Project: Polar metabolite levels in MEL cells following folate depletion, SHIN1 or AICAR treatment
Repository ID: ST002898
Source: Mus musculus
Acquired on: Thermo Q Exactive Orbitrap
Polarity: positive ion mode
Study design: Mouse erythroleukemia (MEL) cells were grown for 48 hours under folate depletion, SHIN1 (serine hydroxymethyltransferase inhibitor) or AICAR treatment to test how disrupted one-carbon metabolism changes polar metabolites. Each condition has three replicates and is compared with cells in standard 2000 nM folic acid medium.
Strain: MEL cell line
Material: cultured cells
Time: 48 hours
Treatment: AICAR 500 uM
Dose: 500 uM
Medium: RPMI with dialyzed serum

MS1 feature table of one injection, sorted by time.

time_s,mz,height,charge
136,357.093,5.3e5,-
136,299.087,5.0e5,-
136,330.130,4.9e5,-
136,230.085,4.7e5,-
136,334.113,4.6e5,-
136,261.080,4.5e5,-
136,260.113,4.5e5,-
136,322.113,4.3e5,-
136,280.093,4.3e5,-
136,276.108,4.2e5,-
136,284.124,4.2e5,-
136,350.108,3.9e5,-
136,326.135,3.9e5,-
136,326.098,3.6e5,-
136,363.092,3.6e5,-
136,314.087,3.5e5,-
136,338.108,3.5e5,-
136,333.129,3.5e5,-
136,293.124,3.4e5,-
136,423.130,3.3e5,-
136,314.135,3.2e5,-
136,356.108,3.1e5,-
136,366.103,3.0e5,-
136,372.092,2.9e5,-
137,315.119,1.5e6,1
137,402.233,7.3e5,-
137,446.260,6.4e5,-
137,261.131,4.2e5,-
137,328.114,4.0e5,-
137,417.114,3.7e5,-
137,388.099,3.5e5,-
137,287.233,3.2e5,-
137,345.093,3.1e5,-
138,189.087,2.2e6,-
138,246.061,1.8e6,-
138,225.051,1.7e6,-
138,812.672,1.4e6,-
138,215.055,1.1e6,-
138,217.098,9.6e5,-
138,134.081,9.4e5,-
138,88.039,8.8e5,-
138,254.077,7.9e5,-
138,123.055,7.2e5,-
138,271.151,7.1e5,-
138,128.107,6.5e5,-
138,378.103,6.4e5,-
138,340.113,5.7e5,-
138,245.113,5.4e5,-
138,213.160,5.2e5,-
138,139.123,5.2e5,-
138,365.119,4.9e5,-
138,700.528,4.7e5,-
138,416.083,4.1e5,-
138,291.119,4.0e5,-
138,361.124,4.0e5,-
138,262.128,3.8e5,-
138,341.098,3.6e5,-
138,261.123,3.6e5,-
138,494.267,3.3e5,-
138,271.104,3.2e5,-
138,349.124,3.1e5,-
138,379.098,3.1e5,-
138,400.085,3.0e5,-
138,342.129,3.0e5,-
138,345.129,2.9e5,-
138,332.145,2.7e5,-
139,186.053,1.7e6,-
139,115.039,1.5e6,-
139,300.071,7.1e5,-
139,766.573,6.3e5,-
139,463.106,5.7e5,-
139,478.118,4.1e5,-
139,269.063,3.0e5,-
139,480.135,2.6e5,-
141,117.055,2.0e6,-
141,702.542,1.3e6,1
141,259.021,1.2e6,-
141,153.102,8.7e5,-
141,137.035,8.4e5,-
141,126.042,7.3e5,-
141,212.128,6.2e5,-
141,190.107,5.0e5,-
141,369.104,4.9e5,-
141,760.512,4.6e5,-
141,358.207,4.5e5,-
141,801.620,4.3e5,-
141,362.072,4.3e5,-
141,690.506,3.7e5,-
141,465.140,2.6e5,-
142,245.085,1.8e6,-
142,648.629,1.4e6,1
142,277.103,1.4e6,-
142,731.606,1.2e6,-
142,799.670,1.2e6,-
142,188.064,8.0e5,-
142,790.622,8.0e5,-
142,245.063,5.4e5,-
142,140.034,4.9e5,-
142,157.050,4.8e5,-
142,147.065,3.9e5,-
142,727.546,3.9e5,-
142,347.109,3.6e5,-
142,706.572,3.4e5,-
142,336.092,2.9e5,-
142,373.136,2.6e5,-
144,217.105,1.8e6,-
144,785.652,1.3e6,-
144,133.086,6.4e5,-
144,754.572,6.2e5,-
144,211.144,6.1e5,-
144,781.557,5.8e5,-
144,203.065,5.4e5,-
144,268.103,5.0e5,-
144,725.531,4.9e5,-
144,842.662,4.5e5,-
144,167.118,4.4e5,-
144,219.098,4.1e5,-
144,630.618,3.8e5,-
144,377.119,3.5e5,-
144,293.098,3.5e5,-
144,253.111,3.3e5,-
144,646.613,3.2e5,-
144,348.104,3.1e5,-
144,331.077,3.1e5,-
144,369.140,2.4e5,-
144,305.050,4.1e5,-
145,100.076,2.0e6,-
145,147.073,1.4e6,-
145,466.136,1.1e6,-
145,177.112,9.5e5,-
145,361.366,6.2e5,1
145,800.674,5.6e5,-
145,342.066,5.4e5,-
145,749.620,5.0e5,-
145,259.112,4.6e5,-
145,89.060,4.6e5,-
145,164.055,4.2e5,-
145,87.052,4.0e5,-
145,263.095,3.3e5,-
145,269.150,2.6e5,-
145,281.029,2.6e5,-
145,264.097,2.4e5,-
145,278.123,2.4e5,-
145,333.093,7.6e5,1
146,172.061,1.9e6,-
146,227.139,1.5e6,-
146,233.077,5.3e5,-
146,279.090,4.7e5,-
146,182.056,4.6e5,-
146,324.129,4.6e5,-
146,146.045,4.2e5,-
146,205.072,3.6e5,-
146,294.082,3.6e5,-
146,792.552,3.6e5,-
146,273.144,2.8e5,-
148,174.076,9.8e5,-
148,233.113,4.0e5,-
148,252.098,3.9e5,-
149,204.050,2.4e6,-
149,228.123,2.1e6,-
149,139.087,1.5e6,-
149,184.061,1.4e6,-
149,815.693,1.2e6,-
149,324.080,1.0e6,-
149,256.064,1.0e6,-
149,331.114,1.0e6,-
149,143.045,9.6e5,-
149,222.087,9.5e5,-
149,257.113,7.7e5,-
149,156.049,6.0e5,-
149,195.040,5.6e5,-
149,174.113,5.6e5,-
149,206.102,5.1e5,-
149,263.076,5.0e5,-
149,776.642,4.6e5,-
149,174.040,4.3e5,-
149,264.071,3.9e5,-
149,321.093,3.7e5,-
151,182.093,1.6e6,-
151,308.097,1.4e6,1
151,148.061,1.0e6,-
151,115.050,6.5e5,-
151,348.093,5.4e5,-
151,343.114,5.1e5,-
151,307.113,4.6e5,-
151,313.114,4.5e5,-
151,140.071,4.1e5,-
151,202.090,3.9e5,-
151,722.596,3.8e5,-
151,141.102,3.8e5,-
151,234.156,3.7e5,-
151,263.087,3.3e5,-
152,360.362,2.1e6,-
152,273.072,1.7e6,-
152,282.118,1.2e6,-
152,358.124,7.8e5,1
152,172.097,6.8e5,-
152,302.085,6.1e5,-
152,194.056,6.1e5,-
152,123.092,4.9e5,-
